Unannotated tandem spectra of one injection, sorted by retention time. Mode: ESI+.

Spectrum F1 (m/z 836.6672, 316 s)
Mz:165.0889, h:9; Mz:184.0744, h:18; Mz:429.3715, h:24; Mz:724.5244, h:7; Mz:776.4821, h:10; Mz:778.5417, h:100; Mz:800.5687, h:6; Mz:818.5840, h:5
Mz:818.6094, h:18; Mz:836.6733, h:17

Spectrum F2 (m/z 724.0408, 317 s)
Mz:146.9816, h:3; Mz:540.4736, h:64; Mz:541.4716, h:6; Mz:664.4641, h:100; Mz:665.4702, h:9; Mz:724.0385, h:3

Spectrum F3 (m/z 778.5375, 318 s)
Mz:184.0751, h:17; Mz:778.5425, h:100

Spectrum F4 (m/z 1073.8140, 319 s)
Mz:664.4661, h:27; Mz:723.5338, h:100; Mz:723.5696, h:4; Mz:1053.3717, h:9; Mz:1073.8081, h:15

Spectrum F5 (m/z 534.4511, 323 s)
Mz:88.1141, h:14; Mz:461.4167, h:14; Mz:534.4579, h:100

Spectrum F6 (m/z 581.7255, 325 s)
Mz:88.1137, h:5; Mz:236.2399, h:3; Mz:264.2581, h:9; Mz:264.2718, h:39; Mz:432.3903, h:7; Mz:446.4285, h:2; Mz:446.4464, h:2; Mz:464.4478, h:100
Mz:482.4567, h:33; Mz:546.4839, h:5; Mz:564.4915, h:8; Mz:581.7267, h:3

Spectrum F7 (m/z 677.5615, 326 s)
Mz:184.0729, h:34; Mz:185.0724, h:1; Mz:617.1931, h:9; Mz:677.5591, h:100

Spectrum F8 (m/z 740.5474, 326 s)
Mz:88.1191, h:18; Mz:557.4647, h:17; Mz:557.5080, h:17; Mz:681.4130, h:100; Mz:681.4664, h:52

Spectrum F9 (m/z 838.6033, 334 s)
Mz:184.0711, h:13; Mz:570.4654, h:9; Mz:578.5153, h:14; Mz:578.5540, h:6; Mz:693.4648, h:6; Mz:694.4408, h:3; Mz:753.4701, h:4; Mz:753.5092, h:22
Mz:753.5329, h:24; Mz:778.5068, h:2; Mz:780.5438, h:100; Mz:820.5898, h:4; Mz:820.6404, h:5; Mz:838.6016, h:44

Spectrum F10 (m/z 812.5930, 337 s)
Mz:184.0739, h:16; Mz:569.4655, h:2; Mz:752.5161, h:14; Mz:754.5394, h:100; Mz:794.6027, h:13; Mz:812.5972, h:35

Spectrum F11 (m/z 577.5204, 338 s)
Mz:59.0608, h:3; Mz:413.2639, h:8; Mz:517.3082, h:12; Mz:519.4951, h:4; Mz:531.4725, h:1; Mz:559.4249, h:5; Mz:559.4950, h:10; Mz:560.2414, h:6
Mz:560.3282, h:1; Mz:560.3890, h:9; Mz:577.5234, h:100

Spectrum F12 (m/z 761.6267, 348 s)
Mz:184.0725, h:24; Mz:703.5732, h:100; Mz:761.6239, h:12

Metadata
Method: positive mode
Run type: pooled QC
Title: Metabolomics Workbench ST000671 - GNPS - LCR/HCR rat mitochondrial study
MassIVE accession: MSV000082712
